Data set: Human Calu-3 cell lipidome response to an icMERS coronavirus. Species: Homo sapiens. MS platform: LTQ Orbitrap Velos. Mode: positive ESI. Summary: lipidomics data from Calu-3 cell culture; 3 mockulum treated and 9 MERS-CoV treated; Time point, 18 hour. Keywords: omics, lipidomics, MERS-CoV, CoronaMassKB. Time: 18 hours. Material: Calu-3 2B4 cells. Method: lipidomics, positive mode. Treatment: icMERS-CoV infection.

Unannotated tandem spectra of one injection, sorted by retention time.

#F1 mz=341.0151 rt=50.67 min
325.004	100
285.298	20
323.343	9
267.269	9
95.090	8
109.096	7
80.973	6
123.042	5
137.131	4

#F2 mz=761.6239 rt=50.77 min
184.034	100
576.692	62
702.628	56
743.801	51
703.700	45
744.760	34
701.841	19
663.570	18
575.670	14
185.050	13
577.724	12
523.430	12
522.554	11
664.508	9
725.796	8
687.701	7
502.256	7
743.004	7
621.692	6
631.657	6
719.799	6
431.293	6

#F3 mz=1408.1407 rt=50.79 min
704.705	100
887.749	78
703.682	70
886.737	45
705.680	39
888.731	39

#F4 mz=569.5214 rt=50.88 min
551.465	100
552.441	61
513.353	26
550.529	25
511.489	21
479.385	16
509.379	14
429.252	13
533.371	12
560.630	11
523.561	9
468.036	8
493.452	8
419.407	7
492.493	7
510.767	7
228.964	7
531.670	6
495.426	6
470.496	6
497.259	6
351.324	5

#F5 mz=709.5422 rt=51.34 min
184.073	100
185.076	36
186.077	29
187.080	5

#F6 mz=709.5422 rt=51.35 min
184.011	100
185.020	37
185.973	27
691.629	5
350.281	5

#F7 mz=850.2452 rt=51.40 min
651.578	100
355.014	30
815.090	29
763.497	16
650.941	10
832.634	7
445.062	7
371.084	6
665.558	6
429.057	5
749.588	5
789.710	5
831.819	5
281.001	5
728.652	4
752.563	4

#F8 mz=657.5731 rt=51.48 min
639.657	100
599.570	31
640.630	26
621.621	20
601.513	19
583.488	10
357.380	10
543.400	9
603.688	8
486.361	7
597.477	7
510.809	6
648.669	6
581.685	6
267.251	6
557.870	6
545.625	5
605.628	5
625.944	5
388.343	5
600.405	4
512.624	4

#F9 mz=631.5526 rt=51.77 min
346.287	100
345.305	59
613.573	34
347.293	29
290.280	26
267.231	21
289.214	18
163.161	17
556.676	17
268.241	17
272.215	14
271.211	14
189.105	13
175.099	12
342.401	10
614.557	10
341.333	10
145.044	10
161.048	10
164.137	9
574.701	9
557.688	9

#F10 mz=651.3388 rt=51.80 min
634.217	100
295.278	95
322.033	49
277.265	11
632.667	6

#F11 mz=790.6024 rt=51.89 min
732.639	100
605.632	34
649.672	10
184.002	6
604.715	5
731.744	4

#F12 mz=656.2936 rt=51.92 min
638.649	100
637.677	55
342.417	53
639.605	38
314.346	24
621.593	14
598.542	14
620.785	12
599.488	11
383.328	11
345.332	10
509.504	10
600.483	9
315.383	9
612.689	9
371.298	8
594.558	7
611.665	6
563.627	6
613.500	6
327.256	6
596.566	6

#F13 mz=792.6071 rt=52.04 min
184.073	100
609.482	53
146.981	52
587.499	21
185.076	13
733.476	11
549.492	5
186.078	5
651.521	4

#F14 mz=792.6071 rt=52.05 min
734.628	100
733.527	56
607.621	9
609.566	9
754.572	8
774.729	7
651.602	5

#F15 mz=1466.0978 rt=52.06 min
184.073	100
185.076	14
124.999	12
98.984	4

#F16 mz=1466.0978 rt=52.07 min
733.642	100
732.661	59
734.618	57
747.662	16
746.647	9
748.660	9
1407.100	6
916.747	5

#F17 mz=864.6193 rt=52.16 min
522.523	100
284.294	23
256.263	9
540.533	9
302.302	7
266.283	6
184.073	5
504.515	4

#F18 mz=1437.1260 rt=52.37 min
915.611	100
732.587	99
705.607	65
746.625	10
719.679	4

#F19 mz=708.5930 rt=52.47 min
184.073	100
185.076	36
186.077	23

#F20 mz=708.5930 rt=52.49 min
183.981	100
184.975	41
185.984	28
690.657	6

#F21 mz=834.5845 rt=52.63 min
183.956	100
649.551	34
184.970	25
747.540	13
185.974	8
627.705	6
207.911	6

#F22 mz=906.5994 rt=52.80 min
846.679	100
888.976	45
889.833	38
526.457	29
847.646	25
888.227	25
848.753	18
650.429	17
478.392	17
754.710	16
429.116	14
651.460	13
605.709	13
627.973	12
822.022	11
892.091	10
637.396	10
599.646	9
355.148	8
781.078	8
411.384	8
783.821	8

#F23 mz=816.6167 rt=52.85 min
631.597	100
758.617	24
183.989	18
630.630	16
629.640	12
798.795	12
757.542	10
799.646	8
718.577	6

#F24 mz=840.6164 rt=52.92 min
655.619	100
782.644	45
654.725	14
579.399	11
822.555	10
629.486	9
755.611	7
653.675	7
635.352	7
823.654	6
699.728	6
785.606	5
698.756	5
781.606	5
523.226	4

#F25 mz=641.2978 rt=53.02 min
624.189	100
267.164	91
339.944	36
622.850	8
249.171	6

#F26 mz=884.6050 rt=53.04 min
824.510	100
866.687	50
867.702	28
502.301	19
504.427	18
825.632	17
826.803	17
698.700	13
628.321	12
690.738	11
476.441	11
575.429	11
605.634	11
503.467	10
478.332	10
630.397	10
697.715	9
699.744	9
627.560	8
505.366	7
629.720	7
601.410	7

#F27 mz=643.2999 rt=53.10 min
626.279	100
267.191	58
625.647	27
269.307	20
342.005	17
268.231	17
339.976	11
341.066	5
624.607	4

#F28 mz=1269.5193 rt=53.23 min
758.687	100
759.676	81
804.733	47
780.691	43
1251.983	35
1196.123	27
1231.773	26
1156.046	26
781.502	25
798.354	24
1252.790	24
1234.828	24
708.375	23
732.778	22
1210.132	20
971.585	19
588.391	19
978.756	18
916.348	17
635.535	16
1209.131	15
1216.172	15

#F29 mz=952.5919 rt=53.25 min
184.073	100
540.566	13
368.122	10
227.202	10
412.447	8
492.795	6
188.883	6
236.783	6
263.796	6
700.588	5
187.929	5
657.865	5
205.816	5
175.865	5
358.846	5
425.778	5
799.897	5
226.235	5
231.834	5
112.019	5
293.834	5

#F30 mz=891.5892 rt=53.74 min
631.699	100
806.695	94
873.617	27
607.453	20
832.546	15
831.673	13
874.675	11
833.557	11
809.739	8
709.463	6
807.571	6
706.998	5
749.947	5
674.502	4
